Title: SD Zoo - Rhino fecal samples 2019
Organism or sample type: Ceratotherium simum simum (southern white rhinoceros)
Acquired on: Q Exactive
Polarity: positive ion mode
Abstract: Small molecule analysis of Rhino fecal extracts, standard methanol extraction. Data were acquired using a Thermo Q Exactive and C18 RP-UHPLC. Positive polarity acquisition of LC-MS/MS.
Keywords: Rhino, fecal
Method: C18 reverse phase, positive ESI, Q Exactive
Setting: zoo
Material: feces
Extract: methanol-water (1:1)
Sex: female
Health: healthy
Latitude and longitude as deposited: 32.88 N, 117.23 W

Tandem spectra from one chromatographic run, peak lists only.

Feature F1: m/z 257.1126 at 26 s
55.0548:0.113
70.0655:0.197
72.0810:0.083
84.0809:0.179
86.0965:0.080
87.0442:0.163
101.0598:0.171
112.0759:0.120
116.0707:0.096
125.0711:0.083
126.0551:0.117
128.0708:0.148
140.0707:0.117
141.0660:0.225
142.0495:0.095
149.0056:0.095
152.0703:0.105
154.0856:0.096
156.0658:0.130
167.0151:0.092
170.1177:0.079
178.9700:0.102
180.0660:0.117
194.0820:0.105
197.1287:0.187
210.1127:0.107
211.1079:0.088
212.1282:0.097
222.0768:0.161
238.1069:0.111
239.1038:0.110
239.1392:0.106
240.0873:0.171
240.1236:0.087
246.9953:0.093
257.1148:1.000

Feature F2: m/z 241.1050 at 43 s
82.0251:0.046
83.0500:0.051
90.9478:0.081
104.0096:0.054
133.0650:0.051
138.9844:0.082
154.9791:0.233
156.9948:0.461
172.9894:0.165
175.0051:0.361
195.1494:0.066
198.0212:0.433
218.9954:0.409
223.0944:0.105
224.0928:0.079
241.1041:1.000

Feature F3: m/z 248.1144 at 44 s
98.0245:0.032
101.9970:0.030
103.8759:0.030
130.1234:0.036
160.0754:0.044
202.0994:0.029
202.1229:0.048
204.9942:0.031
215.0802:0.049
217.0961:0.055
230.1041:0.098
230.1382:0.103
248.1134:1.000

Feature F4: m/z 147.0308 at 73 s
84.0445:0.022
84.0808:0.034
91.0542:0.021
97.0075:0.057
119.0854:0.030
122.0193:0.060
123.0230:0.023
123.9645:0.033
124.0149:1.000
128.0496:0.048
130.0285:0.099
142.0256:0.129
147.0308:0.032

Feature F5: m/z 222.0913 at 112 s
58.0656:0.160
102.0912:0.131
123.1169:0.124
222.0919:1.000

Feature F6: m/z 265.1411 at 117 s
72.0810:0.082
81.9375:0.033
97.1179:0.029
133.0759:0.035
177.0656:0.217
219.0765:0.126
221.0556:0.483
247.0716:0.824
247.0975:0.041
265.1407:1.000

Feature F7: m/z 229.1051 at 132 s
66.9255:0.060
70.0656:0.088
86.0965:0.205
127.9783:0.077
157.0844:0.081
183.0911:0.128
229.1049:1.000

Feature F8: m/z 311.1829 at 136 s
61.8945:0.046
123.0434:0.098
145.0638:0.052
201.0544:0.295
265.0858:0.101
265.1125:0.051
293.0816:0.139
293.1371:0.133
311.1837:1.000

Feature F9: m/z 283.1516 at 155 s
84.0814:0.083
93.8668:0.051
107.0496:0.061
121.0289:0.170
123.0435:0.094
193.1399:0.067
195.7787:0.053
195.7969:0.051
209.0785:0.074
219.1371:0.062
220.1340:0.076
221.1158:0.080
239.1253:0.754
264.1591:0.092
265.0844:0.152
265.1633:0.066
283.1499:1.000

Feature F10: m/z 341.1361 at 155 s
70.0654:0.065
86.0966:0.127
116.0708:0.083
130.8422:0.047
235.9661:0.046
269.8583:0.046
283.1982:0.057
295.0306:0.052
341.1345:1.000

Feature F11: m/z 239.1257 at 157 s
55.9077:0.041
105.0702:0.071
107.0859:0.079
137.1285:0.055
145.9267:0.052
193.1348:0.052
210.1013:0.055
220.9890:0.086
221.1160:0.115
239.1252:1.000

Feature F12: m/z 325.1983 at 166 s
81.0701:0.017
122.0599:0.026
138.0911:0.016
150.0544:0.034
152.0704:0.032
244.8314:0.018
289.1546:0.053
325.1990:1.000

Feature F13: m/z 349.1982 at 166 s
52.9852:0.028
61.0067:0.031
78.8793:0.033
84.0805:0.043
349.1992:1.000

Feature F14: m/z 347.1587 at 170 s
53.0536:0.058
73.9267:0.062
155.1241:0.074
160.0973:0.076
204.0633:0.481
237.0913:0.092
245.8338:0.080
265.0857:0.316
311.0911:0.530
341.3862:0.080
347.1569:1.000

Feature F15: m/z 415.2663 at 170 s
65.0397:0.034
71.0437:0.035
86.0965:0.224
145.1570:0.047
227.1269:0.058
236.1975:0.045
397.1322:0.073
397.2541:0.044
415.2680:1.000

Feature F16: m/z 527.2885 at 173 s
56.9654:0.040
106.9197:0.024
117.0685:0.028
150.0167:0.028
255.1266:0.065
257.1432:0.038
265.1111:0.354
273.1377:0.068
283.1218:1.000
284.1235:0.068
301.1320:0.822
302.1374:0.052
319.1427:0.757
320.1464:0.053
340.2722:0.031
491.2664:0.116
509.2777:0.304
510.2807:0.075
527.2887:0.969

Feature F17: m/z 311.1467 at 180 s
81.8851:0.073
123.0421:0.162
136.9926:0.080
161.1785:0.076
186.8631:0.075
237.0896:0.116
247.0755:0.294
265.0856:0.429
266.0880:0.095
293.0809:0.175
293.1369:0.119
293.1722:0.196
309.0978:0.089
311.1460:1.000

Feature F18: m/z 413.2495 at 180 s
57.0411:0.044
96.0004:0.045
103.0388:0.063
156.9140:0.043
395.2397:0.061
413.2535:1.000

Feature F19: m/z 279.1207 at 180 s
50.0630:0.045
67.0547:0.056
70.0659:0.064
99.0442:0.168
105.1325:0.063
191.1065:0.089
193.9515:0.056
261.1503:0.087
279.1205:1.000

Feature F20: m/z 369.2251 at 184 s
209.0786:0.260
221.2795:0.056
237.1077:0.062
308.1862:0.056
313.8582:0.047
346.1540:0.055
369.2245:1.000

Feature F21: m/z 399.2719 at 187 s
86.0966:0.016
130.0851:0.023
165.2165:0.014
381.2602:0.042
396.9079:0.017
399.2725:1.000

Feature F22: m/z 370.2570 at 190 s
71.0779:0.038
84.0810:0.044
93.0695:0.036
209.0779:0.071
370.2611:1.000

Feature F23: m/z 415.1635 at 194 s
189.0439:0.020
209.0787:0.021
227.0590:0.275
245.0697:1.000
246.0730:0.055
263.0804:0.686
264.0830:0.032
415.1630:0.352

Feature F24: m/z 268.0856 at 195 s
83.0493:0.021
107.0491:0.148
107.0855:0.020
108.0520:0.028
145.0653:0.041
171.0328:0.051
173.0596:0.022
173.0960:0.032
189.0426:0.057
209.0491:0.055
209.0788:0.022
221.0958:0.074
222.0999:0.021
225.0907:0.020
226.0938:0.023
227.0588:0.435
228.0630:0.025
235.1087:0.023
245.0697:1.000
246.0730:0.042
249.0907:0.071
250.0930:0.029
250.1430:0.026
263.0804:0.433
264.0833:0.021

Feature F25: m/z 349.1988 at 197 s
55.0546:0.019
61.9230:0.016
72.0810:0.022
77.0993:0.019
89.8776:0.018
103.0048:0.021
107.0490:0.027
145.1029:0.023
153.0922:0.024
331.1897:0.031
349.1983:1.000

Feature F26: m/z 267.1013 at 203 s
55.0183:0.013
81.0698:0.013
91.0540:0.015
105.0696:0.011
107.0491:0.128
119.0488:0.025
121.0646:0.010
131.0487:0.028
145.0646:0.047
147.0796:0.011
149.0598:0.011
167.0851:0.010
169.0641:0.012
173.0598:0.065
178.0773:0.012
179.0855:0.042
183.0801:0.010
193.0997:0.026
197.0961:0.041
203.0853:0.013
205.1192:0.011
207.0803:0.139
208.0833:0.012
209.0772:0.010
210.0673:0.050
219.0786:0.023
221.0961:0.357
222.0988:0.031
223.0755:0.035
225.0909:0.331
226.0932:0.023
231.0800:0.022
239.1067:0.046
249.0909:0.498
250.0932:0.045
267.0997:1.000

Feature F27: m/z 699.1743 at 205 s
114.0462:0.032
235.1530:0.036
240.1537:0.035
249.0428:0.082
307.0663:0.042
325.0747:0.341
343.0851:0.330
344.0915:0.043
369.0649:0.642
370.0673:0.040
370.2046:0.041
387.0754:1.000
388.0792:0.107
438.2862:0.040
616.0454:0.049
641.8760:0.057
643.8577:0.047

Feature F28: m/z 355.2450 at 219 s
76.0184:0.043
81.0702:0.056
119.0854:0.049
136.0622:0.066
175.1125:0.050
355.2461:1.000

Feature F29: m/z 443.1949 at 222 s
112.0755:0.020
118.0863:0.042
140.0696:0.020
160.0968:0.050
241.0746:0.287
259.0853:1.000
260.0890:0.054
277.0960:0.791
278.1000:0.043
302.1962:0.052
399.2550:0.021
443.1953:0.348

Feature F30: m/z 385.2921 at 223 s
81.0702:0.008
105.8448:0.008
123.0418:0.018
123.1165:0.009
195.0637:0.011
197.0771:0.011
255.1209:0.009
385.2925:1.000

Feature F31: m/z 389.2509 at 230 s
53.0105:0.008
104.0703:0.036
111.0134:0.010
149.0573:0.011
284.9167:0.012
345.2625:0.012
354.2644:0.017
378.9341:0.012
389.2506:1.000

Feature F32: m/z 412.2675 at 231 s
72.0395:0.049
97.8537:0.058
211.0546:0.058
241.1709:0.062
412.2619:1.000

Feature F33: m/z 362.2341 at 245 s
69.8853:0.032
241.0514:0.041
243.9210:0.034
344.2221:0.506
345.2260:0.073
362.2327:1.000

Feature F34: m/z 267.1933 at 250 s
55.0548:0.037
69.0703:0.057
81.0703:0.042
107.0857:0.048
109.0648:0.076
123.1159:0.050
135.1171:0.048
139.1107:0.041
154.9760:0.050
173.0457:0.049
209.0777:0.092
210.8386:0.052
217.2341:0.049
267.1933:1.000

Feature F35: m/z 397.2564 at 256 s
56.9988:0.049
69.0704:0.053
123.0416:0.114
134.9096:0.065
209.0788:0.301
237.1094:0.090
255.8499:0.053
397.2582:1.000

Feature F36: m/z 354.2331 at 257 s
63.0824:0.065
69.0377:0.078
81.0701:0.083
111.8762:0.075
120.1417:0.074
139.9147:0.093
209.0797:0.084
354.2321:1.000

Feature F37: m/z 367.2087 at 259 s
123.0417:0.168
179.0690:0.051
199.0686:0.051
237.1096:0.068
263.8020:0.053
264.9678:0.047
349.2001:0.083
367.2120:1.000

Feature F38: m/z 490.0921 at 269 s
60.0503:0.145
81.0924:0.167
83.0781:0.156
120.0158:0.153
123.0417:0.417
181.0834:0.186
181.2209:0.166
187.9830:0.548
264.7028:0.161
368.2573:0.535
386.2696:1.000
404.2811:0.421
472.0814:0.206

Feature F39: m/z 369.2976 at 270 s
71.0943:0.048
99.9412:0.053
123.0416:0.130
184.2289:0.056
209.0786:0.181
242.9738:0.053
287.1173:0.079
295.1504:0.090
305.1285:0.098
338.7780:0.054
363.2032:0.056
369.2980:1.000

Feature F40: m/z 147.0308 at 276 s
64.9276:0.024
91.0544:0.027
97.0075:0.041
105.0698:0.035
119.0490:0.024
119.0856:0.036
122.0193:0.060
123.9643:0.125
124.0149:1.000
130.0290:0.024
142.0255:0.161
147.0309:0.031
